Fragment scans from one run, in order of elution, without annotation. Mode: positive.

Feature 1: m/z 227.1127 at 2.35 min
- very strong: 155.070,181.050
- strong: 125.023,140.047,153.092,169.122,177.054,209.082
- medium: 95.049,99.040,102.046,109.064,119.034,119.086,123.043,125.056,143.053,149.060,161.971,166.055,167.069,182.046,186.050,189.097,191.069,209.152,210.081,216.060

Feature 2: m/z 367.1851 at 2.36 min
- very strong: 365.135
- weak: 127.027,131.088,133.040,141.105,184.073,187.109,195.080,196.109,207.109,211.071,223.081,227.042,248.101,248.151,264.146,265.110,293.141,304.098,323.154,324.219,327.016,327.071,329.799,333.235,336.166,348.159,349.155

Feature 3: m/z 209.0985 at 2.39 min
- very strong: 149.094,153.055,189.125,207.098,207.139
- strong: 91.057,105.029,123.081,123.116,125.093,133.063,147.045,147.112,149.060,150.989,151.111,163.074,163.107,164.058,165.129,167.048,172.037,175.060,179.034,187.071,189.088,191.071,198.077

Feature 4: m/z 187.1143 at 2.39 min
- very strong: 123.080
- strong: 141.089,151.075,169.085
- medium: 95.085,103.055,105.068,111.076,119.862,120.090,124.083,124.994,125.081,125.103,131.086,133.040,133.099,137.035,143.070,152.079,153.092,156.094,161.066,161.136,167.061,168.109,170.061,175.065

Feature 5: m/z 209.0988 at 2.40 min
- very strong: 123.080,149.058,149.097,207.098,207.135
- strong: 95.084,99.014,105.032,109.067,116.063,120.090,121.098,124.081,134.037,137.092,147.111,150.099,151.077,151.144,154.059,154.092,161.132,173.121,177.048,178.065,179.064,194.062,199.052

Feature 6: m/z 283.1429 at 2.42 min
- very strong: 281.137
- strong: 93.041,120.084,155.841,160.988,165.088,166.063,167.066,171.035,176.043,179.105,184.078,185.048,185.080,201.082,219.020,229.054,243.238,265.144
- medium: 119.049,125.098,139.076,167.151,184.135,209.118,211.054,235.988,258.007

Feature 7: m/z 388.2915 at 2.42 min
- very strong: 371.228
- strong: 133.086,177.112,372.229
- medium: 178.117,207.136,221.138,265.163,283.174,327.200
- weak: 113.058,131.074,134.044,134.089,161.129,163.115,189.126,195.122,208.138,222.145,225.157,309.185,328.204,340.148,353.214,362.904,373.233,386.225

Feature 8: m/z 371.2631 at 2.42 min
- very strong: 133.086,177.112
- strong: 221.136,283.171,327.200
- medium: 122.035,134.087,136.075,154.101,163.081,166.089,177.047,180.997,195.116,204.150,219.129,249.129,261.059,265.777,267.189,292.179,297.075,326.165,363.674,363.700,369.140,369.189,369.659

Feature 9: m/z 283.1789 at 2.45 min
- very strong: 265.143,281.136
- strong: 105.067,109.060,113.058,118.085,119.049,144.075,152.962,153.093,173.092,175.113,183.106,186.104,189.090,195.121,206.118,237.095,243.227,260.055,265.016,265.259,266.108,266.137,268.077,281.089,281.166,281.307

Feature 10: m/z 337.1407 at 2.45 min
- very strong: 131.063,143.094,194.045,211.106,213.101,213.247,231.138,279.131,299.150,302.184,317.162,334.172
- strong: 113.094,124.035,125.096,144.125,152.068,170.058,176.095,183.090,203.146,220.062,237.086,247.165,255.055,295.157,321.152,335.147

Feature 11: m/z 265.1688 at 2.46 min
- very strong: 105.069,111.042,193.085
- strong: 109.066,116.059,119.087,121.068,128.059,135.079,143.090,145.068,148.084,155.103,159.078,159.117,161.094,173.096,175.074,187.112,189.088,211.111,212.112,227.075,229.127,247.050,247.134,249.108,251.088

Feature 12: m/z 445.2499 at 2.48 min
- very strong: 265.143
- strong: 247.133
- medium: 266.146
- weak: 105.070,111.045,119.084,131.085,133.065,145.101,147.081,155.107,158.073,159.114,167.106,173.095,173.130,175.075,187.111,193.086,199.111,211.110,217.122,235.131,248.135,267.147

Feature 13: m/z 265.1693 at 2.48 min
- very strong: 111.043,131.083,159.119,193.085
- strong: 91.052,117.072,128.060,128.981,129.069,137.093,146.075,149.082,151.068,154.061,159.078,175.072,180.075,187.110,196.036,199.114,212.066,213.111,217.120,219.111,229.125,239.139,247.103,251.089

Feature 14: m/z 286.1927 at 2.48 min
- very strong: 172.059
- strong: 144.065,240.159
- medium: 96.080,107.084,111.115,115.085,116.061,125.055,137.060,137.086,141.101,145.050,151.040,153.048,158.992,159.144,164.063,173.063,174.970,187.112,210.134,223.140,236.129,266.135,267.168,271.104,284.148

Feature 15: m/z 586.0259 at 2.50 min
- very strong: 141.098,171.080,185.126,189.111,199.070,217.086,244.087,257.132,277.085,283.151,314.148,314.184,325.165,337.108,351.143,365.135,365.192,439.465,451.116,480.211,481.210,481.744,490.734,530.989,544.846,576.524,577.269,583.187

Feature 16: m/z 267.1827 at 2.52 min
- very strong: 95.085,103.049,115.054,126.962,136.084,137.137,145.067,146.958,153.055,153.095,155.087,165.096,167.102,181.056,184.059,187.103,205.080,218.082,219.097,229.154,231.138,247.084,248.148,250.077,250.155,265.138
- strong: 119.081,123.039

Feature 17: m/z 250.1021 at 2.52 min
- very strong: 110.072,189.021,193.059
- strong: 101.023,107.049,116.039,133.047,139.051,151.072,161.056,170.993,175.073,184.059,185.036,190.097,191.088,194.051,205.055,219.019,220.027,221.046,222.052,223.090,233.098,239.108,241.070,242.121,248.104

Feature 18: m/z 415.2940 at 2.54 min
- very strong: 133.085,177.111
- medium: 116.072,131.068,134.089,135.086,143.853,178.115,187.071,197.129,221.139,222.139,239.140,242.056,250.078,264.062,265.170,266.163,283.175,303.170,309.192,310.210,315.065,327.198,347.882,351.127,371.223,396.238

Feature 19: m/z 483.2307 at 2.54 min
- very strong: 137.059,315.121
- strong: 120.084,138.064,254.091,265.090,281.138,285.107,433.161
- medium: 102.117,103.059,105.071,123.044,130.884,167.069,193.068,201.124,225.049,267.099,273.109,282.132,283.158,286.110,297.108,298.116,318.149,434.165,449.980

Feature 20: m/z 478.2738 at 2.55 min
- very strong: 137.059,315.121
- strong: 297.114
- medium: 107.049,117.089,120.083,123.041,129.102,133.049,150.079,151.079,161.056,166.081,194.074,199.074,210.071,229.069,238.067,239.994,279.117,279.180,283.098,284.153,285.113,295.096,316.125,343.121,361.111

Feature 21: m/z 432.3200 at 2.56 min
- very strong: 415.253
- strong: 133.087,177.113,178.114,220.151,221.141,327.201,416.250,417.258
- medium: 97.026,115.088,131.070,133.054,137.083,139.109,168.078,171.152,183.098,184.074,195.116,217.167,238.143,303.084,371.232,409.970,421.222,429.205,430.209

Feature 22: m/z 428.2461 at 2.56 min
- very strong: 104.107,184.076,197.015,219.140,226.109,247.144,410.188
- strong: 98.987,128.071,133.087,136.077,163.053,177.049,177.112,183.978,199.105,216.137,224.092,245.135,255.144,295.167,301.106,306.206,340.181,415.261,420.675,425.300,426.204

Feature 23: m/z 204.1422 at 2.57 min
- very strong: 158.117
- medium: 132.100,143.106,144.108,159.123,202.178
- weak: 102.052,105.010,107.086,111.075,112.111,115.056,120.088,123.081,127.876,128.053,142.965,145.098,146.065,146.944,149.102,158.085,163.075,178.088,179.103,183.063

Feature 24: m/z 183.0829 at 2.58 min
- very strong: 123.044,140.045,155.070
- strong: 95.049,156.073
- medium: 97.029,107.014,124.046,125.023,139.013,141.048,141.957,165.088
- weak: 97.968,108.008,108.060,108.950,109.064,109.106,114.031,121.106,122.942,123.120,135.130,147.031,153.050,163.010,177.963

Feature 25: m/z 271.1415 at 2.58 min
- very strong: 109.031,121.040,126.036,133.102,135.078,139.104,155.136,165.070,165.096,169.095,178.093,181.064,183.084,183.911,192.053,195.116,197.115,207.144,209.115,210.158,211.068,214.066,228.087,236.138,243.233,254.176,269.039,269.130

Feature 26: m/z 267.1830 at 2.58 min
- very strong: 157.087,231.125,249.147,265.140
- strong: 108.996,111.017,116.070,117.055,131.084,133.031,149.945,165.050,169.051,171.117,177.134,183.065,207.097,209.023,209.118,211.072,213.055,213.109,214.115,215.024,224.164,232.119,233.120,260.113

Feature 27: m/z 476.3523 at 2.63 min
- very strong: 459.280
- strong: 133.085,177.112,460.284
- medium: 221.139,265.164,309.191,371.229,415.251,461.286
- weak: 131.070,134.090,178.117,222.141,239.145,283.173,327.203,353.217,391.114,416.259,441.273

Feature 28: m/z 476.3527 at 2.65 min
- very strong: 459.280
- strong: 133.085,177.111,460.282
- medium: 178.113,221.139,265.165,267.156,309.190,371.228,415.255,461.283
- weak: 166.083,189.095,201.113,222.146,229.117,233.080,239.152,257.158,285.109,297.148,303.887,320.107,353.217,379.177,397.242,462.293

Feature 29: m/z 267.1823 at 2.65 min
- very strong: 249.112
- strong: 250.114
- medium: 115.054,116.061,128.062,129.069,141.069,144.056,145.064,159.081,187.075,189.090,204.076,231.098,265.141
- weak: 127.054,131.048,131.086,157.064,171.045,173.060,190.092,203.071,207.096,219.101,221.115,237.110,251.116

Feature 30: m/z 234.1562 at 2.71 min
- very strong: 217.107
- strong: 173.081,218.110
- medium: 105.034,111.045,129.053,155.069,174.084,199.094,219.103
- weak: 107.054,107.082,128.026,141.159,146.044,155.013,155.045,163.140,169.023,171.943,191.104,197.012,197.045,207.073,214.063,215.058,216.098,217.162

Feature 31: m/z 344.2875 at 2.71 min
- very strong: 105.033,163.075
- strong: 164.082,181.049,183.148,185.164,211.145,213.160,246.187
- medium: 92.024,106.035,110.036,123.045,130.981,138.061,153.048,172.087,173.085,174.049,174.100,183.126,191.071,194.977,245.183,265.036,282.098,289.145,342.237

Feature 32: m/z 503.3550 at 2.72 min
- very strong: 133.086,177.111
- strong: 221.137,265.165
- medium: 117.091,131.068,134.091,175.096,178.115,219.124,222.143,223.153,239.150,283.173,309.192,327.201,353.216,371.229,397.242,415.251,459.280
- weak: 120.079,123.044,135.102,179.128,183.127,189.044,485.296

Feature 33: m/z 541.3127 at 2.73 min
- very strong: 181.048
- strong: 125.059,137.059,141.051,153.048,169.046,181.093,182.056,189.120,199.032,219.096,228.038,237.109,289.107,295.092,298.133,313.089,337.102,343.104,344.087,349.125,370.026,407.149,424.726,498.483,498.990,522.547,539.267

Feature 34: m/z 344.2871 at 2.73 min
- very strong: 105.033,163.076
- strong: 164.077,181.048,213.159,245.187
- medium: 120.082,121.036,132.078,135.040,146.068,153.056,175.074,185.167,191.129,211.141,234.165,243.096,257.088,277.184,293.182,317.091,324.148,325.093,325.158,326.230,327.179,342.187

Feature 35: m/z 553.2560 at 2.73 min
- very strong: 337.105
- strong: 181.052,255.086,338.108,417.143
- medium: 110.074,125.069,153.058,167.000,168.034,182.053,202.053,231.039,238.122,246.054,265.078,284.169,286.102,293.104,317.126,348.078,351.201,405.193,416.149,449.188,477.158,482.083,530.229

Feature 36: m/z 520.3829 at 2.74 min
- very strong: 503.305
- strong: 133.086,177.112,504.309
- medium: 221.138,265.166,309.189,415.252,459.284,505.311
- weak: 132.074,134.087,222.146,244.098,262.154,268.084,281.133,283.175,326.162,327.205,353.215,357.186,366.801,397.248,416.256,451.493,460.281,517.491

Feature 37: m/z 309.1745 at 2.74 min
- very strong: 109.025,109.098,110.122,120.078,121.041,140.982,153.085,155.108,163.129,191.085,194.082,204.053,206.129,215.030,215.115,217.082,234.071,235.103,249.117,258.080,265.151,269.133,279.154,291.058,293.174,294.163,307.108,307.202

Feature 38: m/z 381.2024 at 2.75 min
- very strong: 363.155
- strong: 95.060,103.055,118.074,139.083,171.097,189.141,198.082,212.092,221.164,233.104,234.138,237.000,263.145,265.126,278.171,290.760,296.093,314.057,319.080,345.143,349.158,361.103,362.219,364.156,365.173,379.145,379.653

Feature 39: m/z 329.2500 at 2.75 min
- very strong: 149.059
- strong: 175.117,275.201,294.179,312.190
- medium: 95.089,98.971,104.071,105.033,112.090,155.067,160.006,165.129,167.069,171.113,233.117,245.103,246.144,258.080,258.173,267.220,280.128,302.115,309.153,311.037,314.205,319.076,327.207

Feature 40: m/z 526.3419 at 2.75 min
- very strong: 281.138
- strong: 112.073,123.048,124.042,140.037,145.180,150.072,151.040,157.166,219.105,228.167,249.076,257.094,265.097,267.128,267.157,283.154,287.113,302.108,316.196,332.096,368.211,408.152,410.107,423.674,450.164,487.313,524.195

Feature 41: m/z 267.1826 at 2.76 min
- very strong: 265.141
- strong: 229.139,247.137,265.103
- medium: 93.062,105.039,107.039,115.051,120.081,121.099,131.054,145.041,146.099,155.030,157.067,167.081,177.165,187.033,203.144,205.120,213.889,221.111,221.197,231.136,249.109,250.122,251.132,265.190

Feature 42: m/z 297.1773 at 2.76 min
- very strong: 279.137
- strong: 189.071,190.076,211.078,223.077,237.091,280.142
- medium: 95.085,103.055,147.098,154.075,166.074,191.086,195.033,195.078,205.066,209.120,219.081,220.087,221.094,223.117,225.096,238.093,239.107,252.154,261.130,291.075,295.155

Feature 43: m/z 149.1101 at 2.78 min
- very strong: 107.049
- strong: 105.033
- medium: 108.051,115.052,119.051,123.876,125.001,133.062
- weak: 132.015

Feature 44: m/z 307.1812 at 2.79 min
- very strong: 108.093,167.070,181.047,219.025,277.061,289.140
- strong: 110.977,120.086,121.036,137.069,157.014,182.052,183.098,185.070,187.096,195.023,207.123,218.987,221.078,233.180,235.088,238.079,243.100,262.150,266.148,268.061,272.178,274.094

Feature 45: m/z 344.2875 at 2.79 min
- very strong: 181.049
- strong: 163.075,185.164,199.059,213.158
- medium: 97.029,105.034,106.036,153.055,155.070,182.053,186.167,231.169,325.091
- weak: 95.083,97.066,99.043,108.020,109.029,123.048,138.031,141.050,145.049,153.090,195.066,214.165,294.191,327.147

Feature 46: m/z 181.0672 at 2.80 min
- very strong: 125.058,153.054
- strong: 95.012,95.089,95.975,97.021,97.965,99.040,107.047,108.021,110.037,123.004,124.084,130.059,137.023,137.095,145.103,145.933,150.874,154.057,155.072,157.062,159.149,161.112,165.102,169.077,171.067,172.068

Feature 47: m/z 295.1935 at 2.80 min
- very strong: 139.049
- strong: 121.038,271.135,279.150,293.142
- medium: 93.048,97.062,97.102,121.104,129.016,131.047,133.014,139.112,140.053,143.108,145.019,151.040,153.058,188.071,193.149,214.092,225.090,233.071,261.114,262.137,272.133,277.145,278.175

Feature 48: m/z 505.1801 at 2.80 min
- very strong: 181.048
- strong: 110.038,120.078,131.046,132.101,146.997,162.024,188.136,190.994,229.072,246.100,254.163,260.161,261.111,266.040,267.162,278.012,283.088,307.077,307.152,336.079,338.083,416.112,432.096,489.313,495.901,502.118,503.129

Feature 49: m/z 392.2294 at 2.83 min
- very strong: 260.150
- strong: 160.061
- medium: 129.077,136.074,137.059,149.021,167.056,172.060,173.068,189.066,192.067,242.140,261.152,287.118,304.126,347.151,383.210,387.105
- weak: 120.082,143.079,151.075,154.076,165.052,174.130,190.072,228.143,330.182,339.166

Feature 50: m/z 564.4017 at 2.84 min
- very strong: 547.332
- strong: 133.087,177.111,265.165,548.337
- medium: 129.103,134.097,159.094,166.083,176.098,181.056,211.072,217.155,241.175,252.120,266.167,309.185,311.174,337.106,339.181,347.154,348.201,365.139,374.157,396.135,500.949,508.525,511.542

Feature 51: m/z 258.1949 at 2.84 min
- very strong: 105.039,109.060,112.084,120.044,125.096,126.126,135.082,147.113,151.995,155.008,157.069,160.061,167.146,172.063,186.080,188.057,196.042,207.134,237.089,248.129,256.132
- strong: 97.026,111.113,179.140,221.123,229.072,230.176,241.169

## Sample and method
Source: Homo sapiens
Acquired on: maXis
Sample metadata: material: skin swab
Dataset: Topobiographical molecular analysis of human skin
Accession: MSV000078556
